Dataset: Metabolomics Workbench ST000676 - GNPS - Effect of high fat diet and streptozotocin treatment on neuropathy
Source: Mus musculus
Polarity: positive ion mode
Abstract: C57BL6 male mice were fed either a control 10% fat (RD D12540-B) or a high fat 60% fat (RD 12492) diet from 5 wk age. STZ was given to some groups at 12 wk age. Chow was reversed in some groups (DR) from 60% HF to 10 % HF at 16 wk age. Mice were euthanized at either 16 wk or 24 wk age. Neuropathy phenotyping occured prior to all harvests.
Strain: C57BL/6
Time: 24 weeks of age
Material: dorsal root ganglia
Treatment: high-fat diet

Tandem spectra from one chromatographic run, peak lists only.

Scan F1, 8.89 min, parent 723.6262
580.3679 : 8; 663.4517 : 15; 706.5009 : 100

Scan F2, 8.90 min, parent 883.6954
184.0729 : 11; 711.6324 : 4; 835.6224 : 12; 872.7115 : 100; 873.7079 : 7
883.6939 : 50

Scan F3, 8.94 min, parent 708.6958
59.0635 : 11; 407.3157 : 21; 409.3310 : 80; 411.3472 : 24; 435.3479 : 12
575.5036 : 15; 603.5345 : 71; 632.6357 : 5; 691.5865 : 4; 708.6926 : 100

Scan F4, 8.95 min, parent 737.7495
88.1134 : 9; 579.5382 : 6; 580.3676 : 3; 594.3781 : 4; 604.5372 : 4
632.6434 : 6; 650.6424 : 4; 702.5756 : 9; 720.5195 : 100; 737.7511 : 51

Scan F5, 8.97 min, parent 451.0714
59.0629 : 100; 60.0657 : 11; 60.0795 : 5; 81.0748 : 6; 83.0849 : 6
127.0912 : 7; 301.1406 : 5; 308.1270 : 11; 337.3737 : 6; 390.9773 : 9
391.2550 : 6; 393.2285 : 12; 433.8859 : 6; 434.2005 : 32

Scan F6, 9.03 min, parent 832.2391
184.0722 : 4; 221.0863 : 4; 281.0500 : 10; 341.0193 : 4; 355.0691 : 22
429.0962 : 4; 503.1062 : 4; 575.5012 : 3; 647.5954 : 7; 689.6440 : 4
690.6515 : 29; 691.6512 : 41; 773.4870 : 3; 832.2392 : 100

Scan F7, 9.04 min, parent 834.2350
184.0740 : 4; 221.0834 : 2; 281.0519 : 5; 355.0681 : 7; 356.0675 : 5
357.0708 : 8; 417.0330 : 3; 505.0995 : 2; 575.4868 : 2; 649.6194 : 3
661.6204 : 5; 747.4905 : 7; 817.6902 : 3; 834.2416 : 100

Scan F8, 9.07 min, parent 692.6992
301.1413 : 35; 302.1432 : 21; 302.1616 : 5; 412.4496 : 9; 413.2645 : 57
413.4557 : 13; 414.2682 : 100; 414.4575 : 10; 577.5178 : 97; 634.6627 : 10
674.7538 : 6; 675.5082 : 3; 690.5131 : 7; 692.7032 : 76

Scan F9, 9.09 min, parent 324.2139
135.0748 : 5; 149.0228 : 100; 167.0802 : 9; 181.0483 : 6; 205.0852 : 51
223.1054 : 37; 279.1595 : 36; 279.1749 : 6; 282.1776 : 19; 307.2666 : 24
307.2827 : 8

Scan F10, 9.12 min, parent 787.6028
88.1130 : 6; 184.0719 : 61; 489.3884 : 5; 490.3954 : 15; 491.4023 : 6
492.4089 : 8; 509.5834 : 5; 598.4949 : 7; 600.5065 : 9; 602.5264 : 5
689.6639 : 6; 752.6312 : 7; 770.6309 : 6; 787.5990 : 100

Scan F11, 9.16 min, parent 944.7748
184.0730 : 7; 886.7245 : 100

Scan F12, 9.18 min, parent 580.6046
301.1408 : 97; 302.1445 : 100; 548.5775 : 14; 563.5800 : 4
